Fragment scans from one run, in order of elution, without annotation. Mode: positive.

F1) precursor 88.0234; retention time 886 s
TALL (> 20 %): 77.0026 77.9971 84.0036 84.0153 85.0048 85.9468 86.0057.

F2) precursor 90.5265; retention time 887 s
SHORT (≤ 5 %): 82.9976. MEDIUM (5–20 %): 77.9981 88.0035 88.0257. TALL (> 20 %): 87.0043.

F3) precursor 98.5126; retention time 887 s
SHORT (≤ 5 %): 74.9503 85.9613 86.0015 86.0639 88.0030. MEDIUM (5–20 %): 77.0281 77.9744 77.9981 88.0289 89.0023 95.0135. TALL (> 20 %): 87.0044 96.0095 97.0100.

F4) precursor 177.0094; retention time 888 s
MEDIUM (5–20 %): 84.9601 116.9710 116.9895 118.9448 119.0473 131.9794 136.0688 150.0181 151.0206 153.9742 157.0563 158.0204 164.0562 172.9968. TALL (> 20 %): 131.0016 149.0146 167.0240 177.0088.

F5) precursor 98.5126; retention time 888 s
SHORT (≤ 5 %): 86.0048 86.9646 87.0484 87.1152 88.0222 90.9479 94.9181 97.0100. MEDIUM (5–20 %): 77.0012 77.9990 95.0115. TALL (> 20 %): 87.0041 96.0094.

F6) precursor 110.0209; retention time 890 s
SHORT (≤ 5 %): 88.0027 99.9487 100.0125 106.0158 108.0216 110.0201. MEDIUM (5–20 %): 77.9992 86.0069 95.0132 97.0099 98.0141 105.0158. TALL (> 20 %): 87.0042 96.0097 99.0131.

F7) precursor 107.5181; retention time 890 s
SHORT (≤ 5 %): 75.0078 82.9964 94.0186 99.0148. MEDIUM (5–20 %): 86.0066 96.0104 96.0250 105.0279. TALL (> 20 %): 84.0160 93.0208 95.0126.

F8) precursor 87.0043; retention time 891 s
MEDIUM (5–20 %): 82.9749. TALL (> 20 %): 74.9728 75.0111 77.0012 80.0053 84.0159 85.0181.

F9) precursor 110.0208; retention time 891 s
SHORT (≤ 5 %): 77.0021 82.9963 95.0117 97.0130 106.0154. MEDIUM (5–20 %): 77.9989 86.0056 98.0145 99.9495 105.0157. TALL (> 20 %): 87.0040 96.0097 99.0141.

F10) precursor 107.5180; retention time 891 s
SHORT (≤ 5 %): 87.0026 105.0032. MEDIUM (5–20 %): 87.0209 94.0232 94.9847 95.0110 105.0323. TALL (> 20 %): 84.0151 86.0071 93.0197.

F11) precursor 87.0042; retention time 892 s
TALL (> 20 %): 75.0101 80.1115 82.9809 83.9993 84.0163 84.0998 87.0068.

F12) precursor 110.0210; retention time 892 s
SHORT (≤ 5 %): 86.0066 88.0025 95.0112 97.0097 99.9488 106.0139 108.0171. MEDIUM (5–20 %): 77.9990 98.0142 105.0145. TALL (> 20 %): 87.0042 96.0095 99.0135.

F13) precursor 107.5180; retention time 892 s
SHORT (≤ 5 %): 85.9371 92.8683 97.9511 99.0184 102.0229. MEDIUM (5–20 %): 76.9990 83.0196 84.0117 86.0057 86.0285 95.0129 99.0410 105.0125. TALL (> 20 %): 93.0201.

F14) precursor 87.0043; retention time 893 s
MEDIUM (5–20 %): 75.0087 77.0023 81.9974. TALL (> 20 %): 84.0141 87.0052.

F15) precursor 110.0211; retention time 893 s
SHORT (≤ 5 %): 82.9959 88.0045 90.9477 97.0111 106.0169 107.0208 108.0186 110.0223. MEDIUM (5–20 %): 77.9977 86.0065 95.0125 98.0128 99.9494. TALL (> 20 %): 87.0042 96.0093 99.0138.

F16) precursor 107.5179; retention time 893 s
SHORT (≤ 5 %): 75.0119 85.0184 97.9491. MEDIUM (5–20 %): 77.9998 84.0173 86.0056 87.0071 88.9539 89.9732 104.0114 105.0288. TALL (> 20 %): 93.0206 95.0105.

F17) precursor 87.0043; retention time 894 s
MEDIUM (5–20 %): 82.9817. TALL (> 20 %): 84.0147 87.0053.

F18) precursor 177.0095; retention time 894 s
MEDIUM (5–20 %): 82.9861 98.9713 109.9771 112.0293 112.9883 119.0494 126.9714 132.0075 134.9804 142.9719 148.9807 150.0374 151.9922 168.9940. TALL (> 20 %): 131.0030 149.0121 167.0240 177.0082.

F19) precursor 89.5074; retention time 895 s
SHORT (≤ 5 %): 82.9955 88.0059. MEDIUM (5–20 %): 77.9990 86.0077. TALL (> 20 %): 87.0044.

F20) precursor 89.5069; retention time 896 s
SHORT (≤ 5 %): 78.0370 81.9351 88.0033. MEDIUM (5–20 %): 77.9991 86.0083. TALL (> 20 %): 87.0042.

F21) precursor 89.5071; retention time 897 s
SHORT (≤ 5 %): 77.0010 86.9286. MEDIUM (5–20 %): 77.9996 86.0078. TALL (> 20 %): 87.0042.

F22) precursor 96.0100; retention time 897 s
SHORT (≤ 5 %): 81.9984 84.0148 94.0633. MEDIUM (5–20 %): 77.9988 86.0066 90.9507 93.0206. TALL (> 20 %): 87.0043 96.0105.

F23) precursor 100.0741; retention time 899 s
SHORT (≤ 5 %): 74.9376 79.0165 89.0029 97.0105 97.9342 98.0071 98.0661 100.0767. MEDIUM (5–20 %): 77.9985 82.9968 88.0057 90.9489. TALL (> 20 %): 87.0044 96.0091.

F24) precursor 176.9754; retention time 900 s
MEDIUM (5–20 %): 90.9464 91.0534 92.9499 100.9903 116.9709 122.0166 136.9530 137.0219 144.9642 151.9370 153.9600 166.0441 175.0525. TALL (> 20 %): 84.9598 92.8991 131.0001 149.0136 167.0224.

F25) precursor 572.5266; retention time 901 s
MEDIUM (5–20 %): 151.0161 206.0116 247.0277 262.9602 263.9488 280.1167 295.2102 319.1942 337.2121 387.2102 526.1803 532.3677 543.5027 549.3184 570.7611 572.5200. TALL (> 20 %): 526.5037 527.0087.

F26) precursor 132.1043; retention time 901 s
MEDIUM (5–20 %): 87.0991 90.9011 98.0059 98.9747 103.0149 104.0077 108.0120 112.0274 112.9911 116.9675 123.0064 125.9608 130.0868. TALL (> 20 %): 86.0967 90.9478 93.0198 97.0094 113.9638.

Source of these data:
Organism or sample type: Mus musculus
Acquired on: maXis
Run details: extract: ethanol-water (9:1); genotype: Cd8a knockout; material: feces; treatment: high-fat diet; strain: C57Bl/6; time: 11 months; method: reverse phase C18, ESI positive, maXis Impact HD; health: NASH, HCC, CD8KO; antibiotics: none
Data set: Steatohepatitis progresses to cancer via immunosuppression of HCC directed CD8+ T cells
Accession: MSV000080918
